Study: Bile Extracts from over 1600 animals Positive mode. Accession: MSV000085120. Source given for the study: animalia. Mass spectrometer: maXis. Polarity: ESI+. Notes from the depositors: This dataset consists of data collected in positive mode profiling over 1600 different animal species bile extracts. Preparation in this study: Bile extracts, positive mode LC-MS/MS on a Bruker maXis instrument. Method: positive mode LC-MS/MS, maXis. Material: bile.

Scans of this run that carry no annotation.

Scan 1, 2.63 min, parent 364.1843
strong (>30%): 116.065 120.076 221.126
medium (5-30%): 158.094 160.070 160.104 176.103 177.105 219.150 222.130 263.141
weak (<5%): 101.064 103.033 103.053 110.052 110.064 117.062 118.066 121.078 130.061 132.077 134.085 142.046 155.119 159.095 170.058 173.131 187.085 191.111 207.114 219.115 220.146 224.160 235.103 235.155 302.149

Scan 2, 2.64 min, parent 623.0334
strong (>30%): 477.990 540.007 558.017 623.032
medium (5-30%): 155.080 173.084 269.932 270.143 289.942 291.940 329.962 331.951 349.965 351.959 393.965 413.977 415.973 455.988 457.982 475.993 478.994 541.004
weak (<5%): 125.989 204.972 215.137 279.087 287.947 290.926 309.949 311.946 333.953 352.946 353.953 395.965 433.982 527.286

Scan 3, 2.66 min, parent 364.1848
strong (>30%): 116.065 120.076 221.125
medium (5-30%): 101.061 121.077 158.092 159.096 176.105 177.099 219.142 222.129
weak (<5%): 103.047 110.069 117.068 122.084 136.066 143.085 159.080 160.073 160.109 205.096 206.089 217.107 219.082 220.151 221.059 222.096 223.133 227.113 236.162 238.126 245.057 247.137 249.122 263.138 273.070

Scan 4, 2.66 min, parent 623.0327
strong (>30%): 270.143 477.992 540.007 558.015 623.031
medium (5-30%): 155.079 173.090 201.121 204.971 256.164 269.938 289.944 291.940 329.954 331.952 351.959 371.193 373.966 393.969 413.973 415.969 455.989 457.989 475.991 478.986 541.010
weak (<5%): 125.986 157.093 247.932 288.931 311.947 333.944 353.953 357.212 391.979 395.970

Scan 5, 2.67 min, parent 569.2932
strong (>30%): 155.077 199.104 227.103 284.124
medium (5-30%): 115.080 116.067 127.083 143.112 156.081 169.129 171.107 195.142 200.102 212.103 213.057 213.121 228.099 228.132 245.111 256.125 257.131 266.117 272.160 284.036 285.121 297.192 324.147 341.143 342.141 381.182 399.180 400.186 408.230 426.232 436.214 454.223

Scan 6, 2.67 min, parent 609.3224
strong (>30%): 169.092 227.100 342.164
medium (5-30%): 116.066 120.076 141.097 169.132 197.122 199.103 200.112 213.125 226.117 227.040 228.099 245.112 250.148 268.161 294.185 298.136 328.143 343.163 409.244 414.208 466.269 511.284 609.319
weak (<5%): 173.094 195.107 201.111 215.138 245.083 263.100 283.121 323.179 414.243 512.288

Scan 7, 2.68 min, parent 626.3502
strong (>30%): 173.088 270.143 623.032
medium (5-30%): 116.065 155.079 157.094 199.105 201.121 211.139 256.166 271.146 357.217 371.191 541.013 624.039 626.357
weak (<5%): 127.081 129.095 156.074 171.110 185.089 201.084 202.124 213.123 215.139 245.111 299.070 353.188 355.075 358.219 456.992 479.005 540.002 542.009 622.026 624.339

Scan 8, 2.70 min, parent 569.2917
strong (>30%): 127.081 155.078 227.101 284.124
medium (5-30%): 115.082 116.065 143.115 156.081 171.111 172.104 181.095 187.071 199.105 201.122 210.119 213.120 223.140 228.069 228.118 229.114 245.112 256.126 257.126 285.127 297.194 324.155 341.149 342.163 399.187 408.229 426.232 427.238 436.215 454.235 551.288 569.291

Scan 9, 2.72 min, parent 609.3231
strong (>30%): 169.094 199.105 227.101 342.161 409.239
medium (5-30%): 116.065 141.098 156.076 169.133 183.113 185.089 195.110 197.093 197.124 200.110 201.111 213.126 215.137 226.109 228.107 245.111 263.146 266.143 266.183 268.177 280.124 294.180 312.199 317.122 317.148 327.141 327.171 343.175 397.210 414.196 511.274

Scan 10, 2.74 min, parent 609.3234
strong (>30%): 169.095 197.128 227.105 266.186 294.172 409.242
medium (5-30%): 126.057 136.072 167.116 169.128 173.088 185.091 195.110 197.092 199.101 201.089 209.095 213.115 215.137 228.110 235.156 269.164 280.122 295.180 298.132 299.138 312.193 317.139 342.161 395.192 397.199 398.210 409.182 410.239 414.195 511.284

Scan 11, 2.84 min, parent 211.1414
strong (>30%): 114.086 138.123 183.148 185.064 211.141
medium (5-30%): 98.058 115.089 123.088 140.045 154.071 167.057 168.128 169.056 181.075 183.118 184.103 194.112 195.066 195.091 209.119
weak (<5%): 96.074 104.044 108.040 110.068 110.092 122.071 124.047 125.067 127.081 130.026 140.155 155.065 165.115 169.002 184.144 198.114

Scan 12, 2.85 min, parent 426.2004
strong (>30%): 120.076 136.072 213.120
medium (5-30%): 116.065 136.042 137.072 173.125 185.126 201.124 211.145 214.123 215.136 229.150 280.135 283.147
weak (<5%): 110.068 117.066 118.071 121.078 156.067 166.054 185.094 189.087 195.090 199.107 201.083 203.080 204.081 205.102 210.137 272.061 279.136 284.151 311.134 312.175 326.184

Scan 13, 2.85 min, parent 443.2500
strong (>30%): 116.064 144.074 159.083 186.121 199.175 200.142 201.121 215.137 229.151
medium (5-30%): 141.098 142.084 143.109 153.097 155.086 156.099 166.083 167.092 169.128 170.058 171.090 181.090 182.058 183.112 187.104 194.082 199.102 200.089 213.122 214.119 216.142 217.116 227.099 227.171 228.128 229.117 283.092

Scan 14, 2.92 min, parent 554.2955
strong (>30%): 213.119 310.174
medium (5-30%): 110.066 116.067 120.053 120.077 126.052 136.073 141.063 167.114 171.113 183.151 187.105 189.086 195.110 199.068 199.111 201.119 210.083 212.108 214.125 217.130 219.151 223.059 228.072 228.099 245.125 247.139 275.145 311.180 342.172 355.067 381.202 392.181 407.229 439.215

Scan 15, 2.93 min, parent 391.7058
strong (>30%): 120.074 126.049 129.098 195.113 219.145 245.109 342.167
medium (5-30%): 98.055 102.051 121.084 130.062 136.070 148.061 153.056 159.092 167.112 169.130 171.072 177.104 187.088 187.109 190.097 197.124 217.130 220.150 229.141 235.115 246.121 247.146 248.149 249.158 292.164 294.167 342.110 343.161 344.197

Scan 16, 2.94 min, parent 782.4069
strong (>30%): 342.164 439.218 536.271 537.274
medium (5-30%): 126.048 195.113 245.114 247.141 343.166 344.187 419.199 440.223 441.227 536.171 538.286
weak (<5%): 120.075 145.064 167.116 171.140 173.127 183.147 196.113 199.143 213.126 215.101 219.125 219.152 248.079 248.109 248.142 260.101 270.147 300.130 397.205 439.131 442.253

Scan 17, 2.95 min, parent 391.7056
strong (>30%): 120.076 126.050 195.110 219.147 245.110 247.140 342.167
medium (5-30%): 98.054 110.069 121.080 128.103 132.077 136.069 148.060 149.022 167.114 168.075 169.129 175.087 180.099 196.113 197.128 201.121 213.117 217.133 219.074 227.101 229.159 246.092 246.117 248.151 294.185 342.114 343.166 344.165 344.195

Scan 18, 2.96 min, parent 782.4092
strong (>30%): 342.163 439.219 536.269 537.270
medium (5-30%): 126.052 195.108 219.152 245.112 247.142 343.170 440.220 441.244 538.257
weak (<5%): 136.072 167.122 168.121 196.103 197.129 201.126 213.123 243.126 248.146 265.112 294.157 300.137 344.151 344.182 419.193 440.159 536.088 537.203 539.298 565.312

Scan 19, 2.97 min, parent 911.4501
strong (>30%): 471.205 665.316
medium (5-30%): 195.114 247.138 374.159 441.253 472.209 568.259 569.266 665.211 666.318 667.315 911.459
weak (<5%): 98.053 120.076 126.050 167.115 219.148 227.098 240.094 245.106 247.101 248.128 279.122 300.154 342.165 413.248 471.097 518.258 538.290 539.303

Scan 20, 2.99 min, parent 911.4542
strong (>30%): 471.210 665.313
medium (5-30%): 195.110 247.144 374.154 441.237 472.214 568.212 568.263 569.266 666.321 667.306
weak (<5%): 126.051 156.078 167.105 196.115 213.120 239.098 245.128 318.202 344.200 355.069 375.166 413.242 453.202 518.252 538.320 665.173 668.324 684.316

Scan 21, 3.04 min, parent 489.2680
strong (>30%): 116.065 136.071 155.150 183.146 211.143
medium (5-30%): 119.045 137.069 148.079 156.159 169.129 184.152 187.095 197.126 212.145 219.148 229.155 233.127 247.139 279.134 280.136 363.205
weak (<5%): 120.077 141.092 173.123 185.159 201.123 213.155 219.122 234.129 245.117 249.121 255.108 256.106 275.137 318.217 331.150

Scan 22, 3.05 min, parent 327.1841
strong (>30%): 116.066 120.075 153.066 185.067 213.060 213.121 219.150 233.036 247.143 310.176
medium (5-30%): 110.067 121.075 143.118 144.079 152.054 156.076 159.072 166.060 167.121 169.070 169.128 186.078 195.112 197.126 209.102 211.178 215.127 217.128 219.091 228.092 228.118 229.096 242.145 251.047 294.167 308.150

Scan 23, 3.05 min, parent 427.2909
strong (>30%): 116.063 120.075 136.070 169.132 185.163 213.157
medium (5-30%): 110.064 119.042 129.095 130.083 132.075 137.078 144.079 152.079 157.058 170.137 171.147 183.153 187.108 197.122 199.104 199.137 211.123 211.142 212.138 213.123 215.131 229.153 243.110 245.079 245.118 269.115 283.135 284.140 285.150 334.143

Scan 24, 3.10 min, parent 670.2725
strong (>30%): 120.075 136.072 245.075 392.138
medium (5-30%): 116.064 181.060 199.068 217.081 227.063 235.104 246.078 279.135 283.146 311.136 346.137 374.125 393.148 527.214
weak (<5%): 119.046 137.074 182.078 217.030 227.098 246.054 263.081 280.125 284.150 300.175 326.144 327.071 328.135 347.141 363.113 364.133 509.199 555.190

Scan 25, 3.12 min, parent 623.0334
strong (>30%): 229.153 477.990 540.009 558.018 623.032
medium (5-30%): 199.101 227.101 268.161 269.935 284.125 287.949 289.943 290.928 331.953 333.947 351.960 353.952 369.210 393.970 397.205 413.978 415.968 455.986 457.983 475.995 478.987 541.010 559.022
weak (<5%): 125.985 230.156 245.935 247.930 256.128 291.939 329.960 373.962

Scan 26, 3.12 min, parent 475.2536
strong (>30%): 116.066 120.077 195.110
medium (5-30%): 110.062 113.100 121.078 130.062 132.074 139.121 157.129 167.119 169.090 185.120 186.127 187.109 196.108 197.126 201.126 203.097 203.119 213.119 214.125 215.129 233.130 234.129 243.127 245.132 263.099 263.140
weak (<5%): 136.074 141.103 185.162 217.115 235.111 264.140 356.171

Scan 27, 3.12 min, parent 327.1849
strong (>30%): 116.064 120.076 195.110 213.059 213.122 217.130 219.148 229.101 233.033 247.142 251.042 310.175
medium (5-30%): 98.052 98.092 121.081 152.057 153.072 167.114 169.129 175.014 185.072 187.125 198.104 211.102 215.019 224.086 230.109 233.002 234.043 248.136 250.996 267.106 295.185 311.183 312.190 325.170

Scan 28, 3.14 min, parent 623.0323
strong (>30%): 229.151 477.993 540.005 558.014 623.031
medium (5-30%): 125.988 155.080 199.104 227.099 284.123 289.941 290.927 331.952 351.960 369.215 393.971 413.974 415.969 455.990 457.980 475.994 541.012
weak (<5%): 230.158 245.938 256.127 268.164 269.933 287.945 292.919 329.960 333.953 373.961 391.978 397.211 478.990 559.022

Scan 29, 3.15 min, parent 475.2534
strong (>30%): 116.066 120.077 185.125 195.109 213.122
medium (5-30%): 113.103 117.069 121.079 128.064 139.121 144.076 157.129 167.109 171.093 186.116 186.166 187.140 189.100 196.114 197.127 201.122 215.135 216.139 229.109 233.122 243.133 263.138
weak (<5%): 130.096 146.092 168.111 183.110 213.079 213.154 214.119 217.100 261.115

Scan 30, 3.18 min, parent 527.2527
strong (>30%): 116.065 136.071 237.120
medium (5-30%): 117.071 120.075 132.092 150.046 156.076 171.115 181.098 183.142 185.092 187.080 187.105 194.086 197.122 199.107 211.137 213.121 215.133 218.142 221.121 238.125 245.153 263.133 265.117 266.114 272.155 279.125 280.161 294.180 298.159 299.177 350.136 384.177 394.193

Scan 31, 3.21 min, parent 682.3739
strong (>30%): 229.153
medium (5-30%): 127.054 143.115 155.078 155.107 171.103 172.101 183.143 187.056 198.084 211.143 227.102 228.112 228.135 229.092 230.148 248.097 266.108 284.120 325.156 337.221 342.175 352.172 408.223 409.204 426.228 437.255 454.235 455.237 512.236 512.274 622.028 664.363 680.277 680.325 682.369

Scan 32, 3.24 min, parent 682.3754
strong (>30%): 229.153 284.122 622.021
medium (5-30%): 110.066 116.068 120.078 132.095 144.084 155.075 172.107 181.100 209.092 213.121 227.097 228.127 229.103 230.156 245.103 245.131 256.129 257.069 258.158 285.069 285.122 324.152 326.166 398.185 426.231 436.192 436.228 446.198 454.216 455.234 512.248 539.941 682.384

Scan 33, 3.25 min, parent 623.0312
strong (>30%): 477.990 540.006 558.018 623.032
medium (5-30%): 287.946 289.942 290.925 291.940 311.946 331.955 351.962 353.956 393.968 395.966 413.975 415.970 416.968 455.987 457.984 475.994 478.986 541.007 559.026
weak (<5%): 125.987 204.975 213.120 245.935 269.931 274.932 329.955 349.963 352.936 354.941 371.967 373.956 391.973

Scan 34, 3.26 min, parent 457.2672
strong (>30%): 201.119
medium (5-30%): 110.067 116.066 120.076 136.068 144.078 155.076 155.113 156.072 156.101 167.083 169.098 171.115 183.109 187.102 195.063 195.113 199.183 200.136 202.118 217.132 228.132 229.115 229.151 230.116 284.125
weak (<5%): 169.074 183.073 194.050 199.088 241.063 245.128 284.164 342.199 350.155 357.218

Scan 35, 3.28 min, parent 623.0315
strong (>30%): 477.989 540.007 558.018 623.032
medium (5-30%): 289.943 331.955 349.967 351.953 393.971 413.975 415.970 455.988 457.982 475.995 478.989 541.010
weak (<5%): 125.987 229.148 248.978 267.930 269.935 287.946 290.926 291.932 292.926 309.949 329.961 333.947 352.942 353.953 373.965 391.974 395.968 559.017

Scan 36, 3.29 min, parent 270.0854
strong (>30%): 185.068
medium (5-30%): 167.056 186.071 213.064
weak (<5%): 140.045 156.067 168.061 214.063 225.076 250.141

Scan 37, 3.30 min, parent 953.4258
strong (>30%): 215.137 392.144 399.223
medium (5-30%): 116.067 120.082 136.071 144.079 157.093 167.079 185.090 216.135 245.073 246.086 284.164 302.151 302.172 312.132 312.163 313.151 330.184 346.145 374.126 381.211 399.117 400.222 407.225 434.153 509.195 527.219 555.210 562.288 951.460
weak (<5%): 171.089 311.172 489.195 739.279

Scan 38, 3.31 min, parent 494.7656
strong (>30%): 156.076 173.125 217.133 245.129 253.126 350.179 447.234
medium (5-30%): 116.065 126.051 128.065 167.091 167.115 173.095 174.127 186.087 195.111 196.120 197.124 213.120 215.136 218.136 228.104 229.093 229.152 235.119 236.092 254.122 263.107 284.166 298.166 303.192 313.078 351.178 439.240 447.162 448.246

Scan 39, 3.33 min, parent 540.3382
strong (>30%): 183.146 187.141 211.142
medium (5-30%): 116.065 169.133 184.148 197.127 199.183 212.139 213.123 215.138 229.154 312.183 326.202
weak (<5%): 168.076 188.145 198.135 201.128 216.129 227.174 230.156 245.096 249.120 266.187 299.060 326.157 327.203

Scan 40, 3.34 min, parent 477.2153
strong (>30%): 120.075 136.072 187.140 215.136 245.078
medium (5-30%): 116.066 146.064 156.070 157.093 167.075 168.074 169.132 170.058 171.087 181.056 183.143 197.126 199.070 199.093 199.141 213.116 213.166 216.137 217.076 221.119 227.063 229.157 245.123 249.128 253.124 263.133 265.147 287.084 328.125 346.151 392.147
